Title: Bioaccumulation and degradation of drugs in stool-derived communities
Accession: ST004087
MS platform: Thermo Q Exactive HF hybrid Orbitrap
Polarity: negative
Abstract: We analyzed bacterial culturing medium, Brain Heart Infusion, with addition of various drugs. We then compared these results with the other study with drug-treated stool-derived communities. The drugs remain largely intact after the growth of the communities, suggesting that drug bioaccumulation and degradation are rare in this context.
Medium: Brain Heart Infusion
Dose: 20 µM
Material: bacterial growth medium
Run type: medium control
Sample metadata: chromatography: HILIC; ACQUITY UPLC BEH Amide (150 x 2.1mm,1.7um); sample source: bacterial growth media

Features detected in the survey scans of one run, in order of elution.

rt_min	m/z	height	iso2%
0.34	115.920	1.3e6	-
0.34	187.941	9.4e5	-
0.34	299.919	8.9e5	-
0.34	173.926	7.5e5	-
0.34	144.923	6.7e5	-
0.34	232.931	5.1e5	-
0.34	362.876	4.4e5	-
0.34	102.948	4.2e5	-
0.34	218.929	3.1e5	-
0.34	221.903	2.9e5	-
0.34	229.937	2.8e5	-
0.34	150.941	2.7e5	-
0.34	163.897	2.5e5	-
0.34	129.936	2.5e5	-
0.34	117.928	2.4e5	-
0.34	134.894	2.1e5	-
0.34	192.928	1.7e5	-
0.34	140.912	1.6e5	-
0.34	116.920	1.4e5	-
0.34	119.907	1.4e5	-
0.34	170.870	1.3e5	-
0.34	231.033	3.5e5	-
0.34	240.911	2.8e5	-
0.34	180.899	2.7e5	-
0.34	282.959	2.4e5	-
0.34	188.933	2.2e5	-
0.34	215.033	1.9e5	-
0.34	207.931	1.8e5	-
0.34	277.021	1.7e5	-
0.34	336.859	1.7e5	-
0.34	113.006	1.6e5	-
0.34	144.943	1.6e5	-
0.35	203.002	6.1e5	-
0.35	173.104	3.6e5	-
0.35	258.916	3.3e5	-
0.35	135.970	2.7e5	-
0.35	326.904	1.5e5	-
0.36	587.383	3.7e5	-
0.36	188.986	2.0e5	-
0.36	136.909	1.4e5	-
0.37	180.973	1.7e5	-
0.37	140.985	1.4e5	-
0.37	233.154	3.5e5	-
0.37	180.030	3.5e5	-
0.37	220.147	3.1e5	-
0.38	567.392	5.8e5	-
0.38	365.216	4.2e5	-
0.38	421.227	2.7e5	-
0.38	381.211	2.6e5	-
0.38	583.387	1.4e5	-
0.39	239.129	3.7e5	-
0.39	128.959	1.8e5	-
0.40	365.247	7.4e5	31
0.40	547.017	5.9e5	-
0.40	549.015	2.9e5	-
0.40	545.019	2.7e5	-
0.40	265.148	2.3e5	-
0.40	498.229	2.3e5	-
0.40	355.020	1.4e5	-
0.40	502.224	1.3e5	-
0.40	417.286	6.3e5	-
0.40	104.034	4.9e5	-
0.40	387.115	4.6e5	-
0.40	179.056	3.8e5	-
0.40	141.045	3.5e5	-
0.40	260.060	2.9e5	-
0.40	196.007	2.9e5	-
0.40	337.030	1.7e5	-
0.41	228.103	7.9e5	-
0.41	293.176	7.1e5	-
0.41	194.118	7.0e5	-
0.41	118.029	4.5e5	-
0.41	309.171	4.1e5	-
0.41	186.056	2.8e5	-
0.41	253.145	2.8e5	-
0.41	367.231	1.6e5	-
0.41	165.075	1.3e5	-
0.42	204.066	1.3e6	-
0.42	141.001	1.1e6	-
0.42	172.040	1.0e6	-
0.42	214.087	6.6e5	-
0.42	276.124	6.3e5	-
0.42	184.134	5.9e5	-
0.42	198.150	5.3e5	-
0.42	135.044	5.3e5	-
0.42	273.017	4.1e5	-
0.42	259.001	2.7e5	-
0.42	173.093	2.6e5	-
0.42	237.035	2.4e5	-
0.42	305.023	2.3e5	-
0.42	287.033	2.0e5	-
0.42	315.028	1.9e5	-
0.42	193.098	1.8e5	-
0.42	319.039	1.5e5	-
0.42	253.011	1.5e5	-
0.42	150.055	1.4e6	-
0.42	144.991	1.2e6	-
0.42	164.035	1.2e6	-
0.42	149.024	1.1e6	-
0.42	277.184	1.1e6	-
0.42	186.040	1.0e6	-
0.42	215.038	8.4e5	-
0.42	174.056	8.4e5	-
0.42	181.050	8.2e5	-
0.42	176.997	7.9e5	-
0.42	123.008	7.7e5	-
0.42	226.018	7.6e5	-
0.42	217.018	7.4e5	-
0.42	79.956	7.4e5	-
0.42	299.161	7.2e5	-
0.42	153.019	7.2e5	-
0.42	291.200	7.1e5	-
0.42	223.020	7.1e5	-
0.42	172.080	7.1e5	-
0.42	428.186	6.8e5	-
0.42	313.177	6.5e5	-
0.42	209.004	6.1e5	-
0.42	241.010	6.0e5	-
0.42	224.935	6.0e5	-
0.42	214.108	5.8e5	-
0.42	249.153	5.6e5	-
0.42	191.013	5.5e5	-
0.42	305.216	5.1e5	-
0.42	92.995	5.1e5	-
0.42	205.029	5.0e5	-
0.42	459.280	4.6e5	-
0.42	214.145	4.3e5	-
0.42	190.897	4.2e5	-
0.42	109.029	4.0e5	-
0.42	255.026	4.0e5	-
0.42	132.029	3.9e5	-
0.42	266.964	3.5e5	-
0.42	260.096	3.4e5	-
0.42	262.145	3.4e5	-
0.42	230.013	3.1e5	-
0.42	341.208	2.9e5	-
0.42	179.001	2.8e5	-
0.42	293.049	2.5e5	-
0.42	251.015	2.5e5	-
0.42	226.995	2.4e5	-
0.42	239.015	2.4e5	-
0.42	311.169	2.3e5	-
0.42	219.008	2.2e5	-
0.42	331.022	2.2e5	-
0.42	269.006	2.1e5	-
0.42	267.010	2.1e5	-
0.42	289.012	2.0e5	-
0.42	249.019	2.0e5	-
0.42	253.030	2.0e5	-
0.42	188.071	1.9e5	-
0.42	257.006	1.9e5	-
0.42	333.018	1.9e5	-
0.42	221.024	1.8e5	-
0.42	363.029	1.8e5	-
0.42	299.016	1.8e5	-
0.42	157.872	1.8e5	-
0.42	142.995	1.7e5	-
0.42	207.008	1.7e5	-
0.42	204.993	1.7e5	-
0.42	141.016	1.7e5	-
0.42	301.012	1.7e5	-
0.42	381.019	1.6e5	-
0.42	173.023	1.5e5	-
0.42	271.021	1.5e5	-
0.42	171.007	1.5e5	-
0.42	395.035	1.5e5	-
0.42	224.999	1.5e5	-
0.42	325.185	1.4e5	-
0.42	319.002	1.4e5	-
0.42	349.013	1.4e5	-
0.42	351.029	1.3e5	-
0.42	259.191	1.3e5	-
0.42	152.996	1.3e5	-
0.42	176.071	1.3e5	-
0.42	135.006	1.3e5	-
0.43	229.098	1.3e6	-
0.43	191.019	1.2e6	-
0.43	153.022	8.5e5	-
0.43	135.970	6.4e5	-
0.43	201.022	5.4e5	-
0.43	249.985	5.2e5	-
0.43	172.991	5.1e5	-
0.43	128.996	5.0e5	-
0.43	659.161	4.6e5	-
0.43	354.240	4.5e5	-
0.43	235.926	4.2e5	-
0.43	165.019	4.2e5	-
0.43	179.035	3.3e5	-
0.43	329.234	3.0e5	-
0.43	303.163	3.0e5	-
0.43	299.919	2.9e5	-
0.43	239.997	2.8e5	-
0.43	188.002	2.8e5	-
0.43	96.959	2.3e5	-
0.43	319.231	2.2e5	-
0.43	313.032	2.1e5	-
0.43	559.235	2.1e5	-
0.43	283.021	2.0e5	-
0.43	212.002	2.0e5	-
0.43	513.020	1.8e5	-
